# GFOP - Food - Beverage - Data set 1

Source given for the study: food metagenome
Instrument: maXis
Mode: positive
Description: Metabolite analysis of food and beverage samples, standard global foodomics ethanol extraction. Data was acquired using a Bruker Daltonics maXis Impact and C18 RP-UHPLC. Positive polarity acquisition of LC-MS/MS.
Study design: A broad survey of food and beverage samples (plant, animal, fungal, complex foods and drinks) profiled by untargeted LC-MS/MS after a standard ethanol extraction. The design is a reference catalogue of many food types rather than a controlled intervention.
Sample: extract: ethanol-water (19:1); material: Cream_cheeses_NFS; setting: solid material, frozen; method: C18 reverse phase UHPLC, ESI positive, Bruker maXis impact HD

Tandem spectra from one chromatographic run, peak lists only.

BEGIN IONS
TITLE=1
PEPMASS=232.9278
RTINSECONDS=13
84.9599 10
97.0292 36
98.9754 100
102.9708 7
110.0122 16
110.9754 42
116.9855 38
119.0169 29
124.9911 17
127.0381 10
128.0211 20
128.9855 43
134.9960 9
140.9852 16
143.0010 35
144.0248 8
146.9968 24
152.0216 13
152.9877 8
158.9261 16
158.9973 31
161.0126 18
165.0062 9
170.0325 7
170.9968 22
177.0059 20
179.0406 7
182.0338 14
182.9953 8
189.0076 17
191.0398 23
194.9482 9
200.0431 12
201.0065 23
207.0174 7
219.0155 16
END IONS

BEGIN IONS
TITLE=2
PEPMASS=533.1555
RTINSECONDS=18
97.0283 3
161.0284 3
170.0329 4
182.0340 15
191.0391 49
200.0440 36
209.0489 5
242.0553 5
251.0591 2
254.0543 3
261.0274 8
263.0601 28
272.0650 49
273.0669 3
279.0395 14
281.0705 26
293.0699 2
321.0496 15
323.0813 4
332.0858 5
344.0864 14
353.0924 42
354.0964 4
362.0974 100
363.0643 4
363.0981 9
364.0923 2
381.0697 6
END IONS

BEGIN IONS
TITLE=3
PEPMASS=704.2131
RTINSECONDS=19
145.0491 3
163.0595 8
272.0661 2
325.1114 3
353.0916 3
362.0970 20
365.1057 100
366.1089 11
END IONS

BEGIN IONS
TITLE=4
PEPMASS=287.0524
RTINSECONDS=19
97.0282 43
98.9755 49
109.0275 11
110.0131 18
110.9777 14
116.9859 20
119.0180 42
124.9904 24
127.0384 11
128.0232 40
128.9850 23
137.0231 15
140.0236 21
140.9857 18
143.0019 36
146.9944 9
149.0271 9
152.0228 17
153.0302 18
158.9966 45
161.0125 24
161.0279 28
170.0334 17
170.9968 29
177.0081 18
179.0245 10
182.0357 19
182.9960 17
189.0063 23
191.0385 100
200.0428 24
201.0072 30
205.0020 10
207.0192 12
219.0184 39
237.0287 24
END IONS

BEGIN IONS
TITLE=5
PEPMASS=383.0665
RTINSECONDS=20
97.0281 4
111.0085 4
127.0384 3
128.0226 2
129.0175 28
138.0241 2
139.0021 18
140.0231 4
143.0004 2
146.0219 3
147.0289 9
152.0230 7
153.0300 3
157.0130 10
158.9971 7
161.0278 11
170.0339 10
170.9963 3
175.0237 10
179.0393 3
182.0344 19
182.9981 2
189.0085 3
191.0388 100
192.0446 3
193.0336 3
200.0441 53
201.0072 5
209.0497 7
219.0182 5
237.0290 3
246.0390 10
255.0453 9
264.0479 3
278.0465 9
287.0522 14
END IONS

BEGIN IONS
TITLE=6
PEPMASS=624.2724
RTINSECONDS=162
475.9935 2
477.9893 4
540.0060 11
558.0161 4
622.0286 100
END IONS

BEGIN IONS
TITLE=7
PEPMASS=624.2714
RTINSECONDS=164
393.9711 3
413.9764 2
455.9876 2
475.9935 2
477.9902 5
540.0056 12
558.0166 4
622.0289 100
END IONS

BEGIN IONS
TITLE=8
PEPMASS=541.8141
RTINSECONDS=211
84.0821 6
105.0671 8
110.0739 3
129.1001 10
130.0471 6
147.0764 35
148.0790 3
169.1318 6
183.1492 3
216.0981 21
216.1343 15
227.1021 9
244.1291 100
245.1320 13
285.1162 6
303.1310 6
315.2026 4
353.2185 3
413.2154 3
431.2268 4
502.2958 5
510.2620 3
512.2868 8
530.2923 17
531.2953 4
END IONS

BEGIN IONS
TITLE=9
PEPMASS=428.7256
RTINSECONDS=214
72.0821 10
84.0433 11
86.0966 5
102.0567 13
120.0796 5
124.0764 5
127.0865 26
130.0486 13
141.1016 35
148.0596 22
155.0816 64
169.0971 16
186.1229 44
187.0703 5
197.1301 6
214.1188 5
243.1347 5
247.1296 4
256.1310 27
257.1324 8
284.1234 100
285.1277 21
300.1579 6
369.2132 14
370.2148 5
397.2072 23
END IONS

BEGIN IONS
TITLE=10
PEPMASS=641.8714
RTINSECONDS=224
70.0670 3
101.0714 2
129.1017 4
130.0488 4
147.0759 27
148.0780 2
173.1286 10
174.1282 2
198.1245 2
201.1220 9
216.0977 5
216.1357 4
227.1020 7
244.1291 100
245.1321 11
288.1557 2
303.1318 4
398.2058 2
416.2168 2
431.2220 2
440.2548 2
503.2465 2
602.0155 2
631.3387 2
END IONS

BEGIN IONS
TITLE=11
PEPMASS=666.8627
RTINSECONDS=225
70.0662 10
86.0973 30
102.0561 7
129.1023 10
130.0477 8
157.1328 33
170.0927 6
181.0972 12
185.1265 9
187.0718 6
188.1018 10
198.0871 20
199.1056 19
202.0811 7
215.1374 6
216.0995 8
217.1183 100
218.1209 21
231.1012 7
274.1012 9
286.1781 8
294.1830 6
311.1674 6
323.2052 11
329.1826 13
519.2873 7
583.8181 11
584.3054 10
596.6579 10
622.0245 58
626.3532 8
626.8656 7
631.3582 7
640.3633 11
640.8560 15
641.3522 6
END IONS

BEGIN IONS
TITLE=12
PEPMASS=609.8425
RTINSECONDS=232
72.0796 8
84.0825 5
86.0975 26
119.0788 9
129.1023 34
134.0453 6
157.0966 7
185.0929 4
185.1643 5
186.1256 6
197.1636 5
199.1810 100
200.1839 9
213.1550 5
227.1753 47
228.1810 4
230.1128 18
260.1408 10
311.1681 5
313.1502 9
314.1428 6
326.2382 7
331.1586 14
332.1644 7
361.1922 6
412.2213 4
430.2284 4
432.2421 19
433.2481 6
563.2908 5
END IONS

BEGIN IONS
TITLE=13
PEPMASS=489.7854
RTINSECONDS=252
70.0684 11
86.0985 6
115.0865 13
119.0022 5
126.0528 7
128.1065 6
167.1178 6
173.1275 58
174.1291 6
198.1245 12
200.1387 5
213.1253 5
226.1174 57
227.1222 11
229.1553 100
230.1552 14
243.1086 9
255.0980 6
295.1396 5
312.1632 5
323.1372 8
326.2089 63
327.2105 11
340.1607 68
341.1691 21
408.2136 6
425.2520 6
426.2617 9
437.2135 9
453.2457 22
454.2498 10
END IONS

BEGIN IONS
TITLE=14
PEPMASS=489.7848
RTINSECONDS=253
70.0667 10
86.0956 13
115.0848 8
128.1040 5
173.1281 59
174.1346 12
195.1096 6
198.1234 20
199.1240 5
200.1378 4
201.1194 7
213.1248 5
226.1178 82
227.1207 8
229.1553 97
230.1552 12
243.1057 21
255.0977 13
312.1660 9
322.1461 4
323.1374 6
323.1787 5
326.2074 60
327.2110 12
339.1690 4
340.1610 100
341.1700 12
408.2206 8
425.2523 13
437.2119 14
453.2461 32
454.2373 11
END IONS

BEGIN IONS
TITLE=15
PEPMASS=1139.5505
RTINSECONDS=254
173.0911 14
228.1336 21
265.0605 17
274.0905 12
290.1724 18
296.1218 17
329.1805 21
343.1600 21
361.1731 19
367.1996 17
377.2029 20
394.1018 56
395.1910 38
465.1755 40
478.2502 49
493.1699 100
494.1703 23
508.2764 25
577.3213 15
606.2535 37
637.3187 23
705.3797 31
706.3489 15
724.3504 20
735.2983 28
736.2982 12
804.3161 22
822.3271 56
823.3342 21
900.4205 17
900.9269 14
950.9551 14
951.4499 16
1071.4996 16
1072.0006 15
1072.5085 14
END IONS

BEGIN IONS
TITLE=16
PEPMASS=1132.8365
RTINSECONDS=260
86.0982 27
126.0563 19
171.1158 19
186.0763 28
187.1464 32
199.1102 26
203.0858 32
204.0873 43
215.1407 35
243.1369 38
245.0786 100
263.0905 77
274.0932 43
292.1056 26
316.1731 23
332.1679 20
369.1828 19
376.1755 38
387.1942 19
415.2221 20
477.2258 48
548.2650 45
599.3054 20
707.7281 27
708.0609 31
769.0974 18
769.4377 23
797.9391 41
798.4435 46
815.3855 19
860.1303 42
860.4660 54
860.7988 42
983.5214 20
989.1920 22
1118.1255 22
END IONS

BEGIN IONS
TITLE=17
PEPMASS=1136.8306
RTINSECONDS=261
86.0977 25
102.0559 16
126.0567 21
171.1132 20
186.0783 28
187.1469 22
199.1096 25
203.0872 33
204.0883 45
215.1420 32
216.1006 17
243.1376 40
245.0791 100
263.0898 49
268.1304 18
274.0963 52
292.1057 24
316.1738 17
344.1853 17
369.1838 19
376.1783 46
387.1924 18
415.2224 17
477.2223 29
500.2426 34
548.2666 40
702.3814 19
708.0603 22
798.4469 36
798.9454 16
860.1231 21
860.4678 39
860.8014 33
861.1370 23
953.5387 17
989.5199 20
END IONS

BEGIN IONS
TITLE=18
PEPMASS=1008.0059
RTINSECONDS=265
70.0661 3
183.1497 18
205.0982 5
211.1455 24
212.1032 12
212.1462 3
274.1004 2
309.1564 3
318.1822 6
325.1882 15
326.1930 2
394.2479 2
415.2348 45
416.2387 11
422.2425 5
507.3327 4
535.3247 7
536.3298 2
546.2758 6
547.2820 2
592.3437 2
734.8679 3
762.3867 2
800.3818 2
845.4117 5
845.9136 5
848.9178 3
905.4568 5
905.9630 5
906.4647 3
950.9630 6
951.4668 5
951.9725 3
999.0016 2
999.4921 3
1008.0050 100
END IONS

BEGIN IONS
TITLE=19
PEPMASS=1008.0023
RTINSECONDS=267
70.0652 4
167.0360 3
183.1489 23
184.1495 3
186.0748 6
188.0721 5
204.0870 9
205.0978 6
211.1448 30
212.1042 11
274.0957 12
292.0989 5
309.1530 6
318.1797 9
325.1853 13
326.1918 5
366.1388 4
415.2359 51
416.2389 13
422.2392 8
423.2431 4
507.3266 4
535.3302 5
536.3298 3
546.2723 8
592.3431 4
743.8475 3
800.3926 7
845.4126 6
845.9211 5
905.4379 6
950.9621 8
951.4681 8
951.9537 4
999.0146 5
1008.0006 100
END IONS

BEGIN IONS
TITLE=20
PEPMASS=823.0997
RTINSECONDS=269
70.0660 5
72.0813 5
133.0595 10
155.0833 11
183.1470 10
213.0880 11
217.1324 8
230.1127 100
231.1151 10
232.1178 5
233.1295 6
240.1719 5
244.1270 5
245.1249 6
252.1315 9
283.1366 5
337.2242 29
338.2225 9
365.2162 19
366.2249 5
399.2003 5
400.2054 7
574.8017 5
581.3525 6
594.3276 9
609.3348 10
618.8138 5
627.3321 4
666.8381 5
674.8542 6
675.3589 5
683.8678 5
END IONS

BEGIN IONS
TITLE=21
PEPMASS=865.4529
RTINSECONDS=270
70.0670 8
155.0822 7
183.1472 7
200.1029 13
201.0980 5
204.0893 6
213.0908 6
230.1134 100
231.1133 17
240.1754 5
252.1321 7
268.1660 5
274.0911 12
299.1361 6
317.1455 7
337.2217 23
338.2286 10
341.1825 6
365.2195 34
366.2262 8
412.2203 9
430.2297 7
483.2623 6
529.2973 11
581.3449 6
594.3253 47
595.3285 13
609.3483 6
612.3152 6
629.3287 7
710.3857 7
728.4025 8
729.3907 9
772.4028 7
838.4454 11
839.4350 9
END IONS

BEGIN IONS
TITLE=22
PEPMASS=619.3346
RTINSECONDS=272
120.0801 6
125.9919 2
219.1501 8
227.1030 3
247.1423 3
269.9375 3
287.9474 2
289.9415 6
290.9281 4
291.9389 3
326.1712 2
331.9535 8
333.9485 4
349.9624 3
351.2066 2
351.9587 7
353.9576 4
371.9629 2
373.9608 3
391.9774 3
393.9695 15
395.9641 2
413.9775 14
415.9747 14
416.9608 3
455.9870 17
457.9830 7
475.9940 22
477.9890 41
478.9839 3
495.9999 3
540.0060 100
541.0049 9
558.0156 35
559.0249 4
602.0231 4
END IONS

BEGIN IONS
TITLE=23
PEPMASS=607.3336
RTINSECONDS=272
70.0678 14
133.0580 9
136.0768 8
155.0803 13
183.1489 16
185.1624 12
213.0866 19
213.1594 15
217.1344 12
230.1143 100
231.1151 7
245.1284 18
252.1339 8
261.1258 6
268.1666 5
337.2240 37
365.2207 20
366.2164 6
399.2085 7
468.2597 5
484.2922 5
497.2627 5
581.3504 6
594.3237 6
END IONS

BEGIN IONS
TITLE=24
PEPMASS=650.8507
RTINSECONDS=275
70.0665 7
133.0602 4
136.0757 7
155.0817 16
173.1286 24
174.1335 4
183.1484 11
201.1231 34
202.1267 4
213.0853 15
217.1355 9
230.1136 100
231.1162 10
233.1279 3
240.1700 4
245.1280 9
252.1327 10
261.1245 4
300.1920 25
301.1956 4
337.2245 36
338.2271 7
365.2187 22
366.2227 8
399.2000 6
400.2065 3
408.1958 3
463.2516 3
464.2573 3
484.2931 3
560.3097 3
581.3400 4
594.3229 10
595.3286 4
609.3358 9
610.3401 3
END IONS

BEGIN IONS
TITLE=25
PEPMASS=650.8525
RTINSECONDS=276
70.0651 6
120.0811 5
129.1022 6
136.0748 8
155.0802 14
173.1304 24
183.1486 13
201.1239 39
202.1258 6
213.0851 18
217.1334 10
224.1403 5
230.1130 100
231.1196 6
240.1668 8
245.1271 7
252.1346 12
300.1956 23
301.1933 6
337.2210 21
338.2418 5
365.2181 14
366.2249 5
397.2478 5
408.1921 6
581.3411 7
594.3267 7
609.3427 4
END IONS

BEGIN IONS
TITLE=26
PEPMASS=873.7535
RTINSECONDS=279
70.0664 15
141.1014 8
146.0590 6
159.0908 20
169.0976 9
183.1493 65
184.1519 8
188.0703 95
189.0741 10
205.0972 60
206.1010 7
211.1447 51
212.1031 32
212.1479 6
256.1296 12
318.1811 22
403.1986 8
408.1992 9
415.2337 100
416.2370 25
419.1904 7
465.2212 12
513.7518 8
516.2084 7
534.2213 22
546.2773 8
556.2961 10
556.7952 7
605.2578 33
606.2571 10
647.3038 10
690.3475 21
691.3474 8
700.3289 9
718.3414 60
719.3449 25
END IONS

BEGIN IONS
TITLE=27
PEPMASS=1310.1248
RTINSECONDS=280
141.1016 3
169.0949 3
183.1495 8
211.1429 15
212.1040 4
256.1276 5
318.1829 6
375.2018 4
403.1938 4
415.2339 57
416.2371 14
419.1927 6
422.2405 3
490.2276 4
534.2189 12
546.2724 9
587.2454 7
605.2566 27
606.2609 8
647.3061 6
690.3447 13
691.3539 6
700.3286 8
718.3394 40
719.3422 17
720.3486 3
929.4348 6
930.4308 4
950.9565 4
951.4597 3
1103.0171 4
1139.5826 4
1208.0746 3
1208.5834 3
1301.6158 3
1310.1249 100
END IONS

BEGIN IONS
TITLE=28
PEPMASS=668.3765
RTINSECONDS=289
70.0665 5
199.1816 3
217.1336 5
245.1129 100
246.1165 12
247.1168 2
325.2131 5
366.2484 5
374.7496 2
383.2751 4
392.1819 3
472.7896 3
489.2322 3
513.3144 2
622.0293 8
649.4243 3
END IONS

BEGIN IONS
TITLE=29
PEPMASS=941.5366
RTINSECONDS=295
136.0755 43
169.1329 22
181.0966 37
183.1500 11
197.1282 23
211.1447 14
231.1715 19
244.1283 11
258.1107 14
275.1049 18
292.1304 100
293.1321 14
310.2075 12
324.2266 15
341.1823 25
421.1727 77
422.1695 16
441.3055 34
510.8006 10
518.2238 11
615.8605 8
616.3804 10
617.3008 15
730.3743 18
730.9531 22
731.3799 9
731.4552 15
731.9555 17
825.9529 20
826.4525 12
826.9448 9
882.4969 16
882.9976 12
883.5081 8
921.9460 8
941.5367 85
END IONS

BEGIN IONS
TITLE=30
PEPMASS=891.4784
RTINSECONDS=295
197.1274 21
199.1099 19
227.1022 63
230.1133 38
249.1269 22
296.1972 45
298.1763 17
326.1714 44
327.1736 9
331.1616 33
332.1630 10
342.1812 14
395.2674 25
397.2422 11
430.2311 14
455.2650 22
472.2945 11
475.2220 88
476.2278 21
496.3130 17
527.2845 14
555.3295 9
583.3247 75
584.3259 26
608.3412 14
609.3351 10
624.3768 11
626.3490 35
627.3557 13
682.3953 10
707.4067 38
708.4058 22
725.4188 100
726.4232 43
727.4243 11
809.4238 15
END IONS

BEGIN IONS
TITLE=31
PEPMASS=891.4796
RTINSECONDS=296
169.1320 15
197.1297 22
199.1082 26
227.1019 87
230.1132 52
245.1299 14
249.1277 26
296.1975 49
298.1780 21
326.1716 54
327.1727 11
331.1625 44
342.1794 17
395.2657 29
397.2417 21
430.2273 20
455.2667 24
475.2246 94
476.2226 26
496.3150 16
509.2729 11
527.2862 16
529.2943 11
555.3282 15
583.3239 100
584.3267 34
608.3395 13
624.3702 11
626.3527 41
627.3570 14
707.4091 46
708.4073 26
725.4218 97
726.4191 43
727.4318 15
809.4209 11
END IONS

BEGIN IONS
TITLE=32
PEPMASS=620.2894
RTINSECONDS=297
125.9917 3
245.9380 2
248.9803 2
269.9367 3
287.9458 3
289.9430 8
290.9255 5
291.9396 2
329.9582 3
331.9533 8
332.9424 2
333.9497 3
349.9648 3
351.9585 8
352.9446 2
353.9553 6
371.9703 2
373.9680 4
391.9714 2
393.9712 22
395.9663 3
411.9809 3
413.9770 13
415.9733 16
416.9578 2
433.9848 2
455.9870 17
457.9864 5
475.9951 20
477.9884 37
478.9868 3
540.0061 100
541.0063 12
558.0169 31
559.0214 4
END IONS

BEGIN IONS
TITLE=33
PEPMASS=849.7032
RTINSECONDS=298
110.0699 14
120.0799 12
130.0489 5
147.0747 10
181.0966 6
183.1455 7
195.1145 6
200.1412 8
223.1561 12
226.1130 7
244.1291 34
245.1296 12
251.1553 12
278.1512 14
279.1461 6
340.1606 7
341.1822 100
342.1842 22
347.1852 9
363.1743 8
365.1927 30
366.1959 7
395.2231 12
478.2768 20
479.2820 7
488.2516 6
526.2697 5
622.0250 13
END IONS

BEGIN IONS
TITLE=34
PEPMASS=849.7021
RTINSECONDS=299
110.0710 8
120.0792 12
129.1066 4
136.0769 8
183.1512 7
195.1156 4
200.1414 12
211.1446 4
217.1327 6
227.1035 7
244.1296 49
245.1224 9
251.1488 11
278.1494 4
296.1578 6
298.1760 7
340.1566 5
341.1810 100
342.1849 13
343.1844 5
347.1857 8
348.1721 5
363.1820 6
365.1941 46
366.1932 8
367.2341 5
395.2350 13
396.2403 5
450.2702 5
478.2761 16
479.2798 5
488.2535 5
489.2424 5
526.2667 5
622.0252 7
688.4188 5
END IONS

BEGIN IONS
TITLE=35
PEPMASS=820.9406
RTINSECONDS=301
70.0656 3
104.0529 4
110.0717 6
120.0809 18
136.0740 3
147.0752 11
166.0603 10
183.1480 7
195.1116 6
211.1455 7
217.1332 3
223.1569 6
227.1032 5
234.1231 10
235.1267 3
244.1286 56
245.1296 10
251.1500 50
252.1515 11
278.1506 7
296.1595 11
324.2267 4
341.1825 100
342.1843 15
343.1822 3
364.2339 41
365.2364 7
367.2392 5
376.1949 4
377.2241 4
395.2289 7
526.2677 7
573.3148 3
574.3672 3
673.3478 4
757.0817 3
END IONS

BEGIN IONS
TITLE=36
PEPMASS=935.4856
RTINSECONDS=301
120.0801 8
147.0767 4
159.0919 2
187.1081 3
195.1122 4
215.1050 3
244.1295 33
245.1330 5
278.1501 6
296.1603 7
341.1827 100
342.1862 21
343.1914 3
367.2373 2
377.2168 4
395.2308 5
396.2346 3
458.1887 4
488.2470 4
498.2705 3
526.2682 6
527.2739 2
571.2675 2
645.3457 3
673.3457 3
708.3323 5
709.3340 3
821.4146 6
822.4224 3
909.1390 3
END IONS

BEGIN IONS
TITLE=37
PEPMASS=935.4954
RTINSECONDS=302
104.0562 2
110.0731 5
120.0819 13
126.0570 2
147.0771 4
195.1146 5
211.1447 2
215.1064 2
217.1344 2
227.1082 3
244.1315 42
245.1324 6
263.1423 2
278.1513 4
296.1634 5
341.1852 100
342.1895 17
343.1881 3
344.1470 2
363.1825 2
367.2322 3
377.2204 4
395.2349 10
458.1911 3
488.2555 5
489.2554 2
526.2723 7
571.2804 3
673.3450 4
674.3382 2
708.3369 7
709.3369 2
821.4212 6
909.4907 2
END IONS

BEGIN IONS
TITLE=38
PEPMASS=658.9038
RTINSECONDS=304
70.0674 8
86.0979 12
101.0746 15
110.0728 8
159.0953 20
166.0647 24
183.1548 26
188.0742 67
188.1069 9
189.0795 9
198.0928 9
205.1015 48
211.1489 47
216.1012 13
223.1608 18
234.1284 22
242.1529 21
251.1563 100
252.1590 14
292.1349 65
293.1393 9
308.2059 16
324.2370 25
336.2242 26
336.7255 10
364.2427 80
365.2483 16
376.2051 24
402.1876 12
420.1947 11
421.2878 18
452.2997 9
461.2899 8
534.3787 11
574.3824 47
575.3905 22
END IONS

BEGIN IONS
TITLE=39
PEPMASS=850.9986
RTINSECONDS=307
70.0665 9
86.0974 11
169.1349 59
170.1391 10
183.1502 23
197.1312 15
211.1455 33
231.1724 64
310.2148 7
324.2317 15
338.1382 52
339.1417 12
341.1870 7
367.2387 9
409.2120 49
410.2150 18
437.2073 100
438.2097 20
441.3134 41
442.3144 10
461.2761 8
510.8096 7
550.2926 40
551.2985 13
607.3121 14
615.8783 10
616.3769 8
617.3488 7
630.8476 14
631.3490 10
679.3754 12
679.8817 13
683.4052 10
711.4023 10
731.4639 10
736.4199 10
END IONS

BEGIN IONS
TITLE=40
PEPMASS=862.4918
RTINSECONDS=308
70.0663 1
86.0979 1
136.0771 1
169.1353 3
183.1535 1
197.1300 2
211.1462 2
217.1316 1
231.1734 3
245.1319 1
263.1409 1
338.1394 4
409.2079 3
437.2075 5
438.2111 1
441.3134 1
453.2556 1
550.2939 1
580.3173 1
580.6577 1
607.3159 1
650.3188 1
732.9047 2
741.9435 2
742.4525 2
742.9515 1
747.4091 1
754.8957 2
755.3956 1
756.4094 1
811.4252 1
812.4532 5
812.9512 5
813.4605 3
813.9648 1
862.4911 100
END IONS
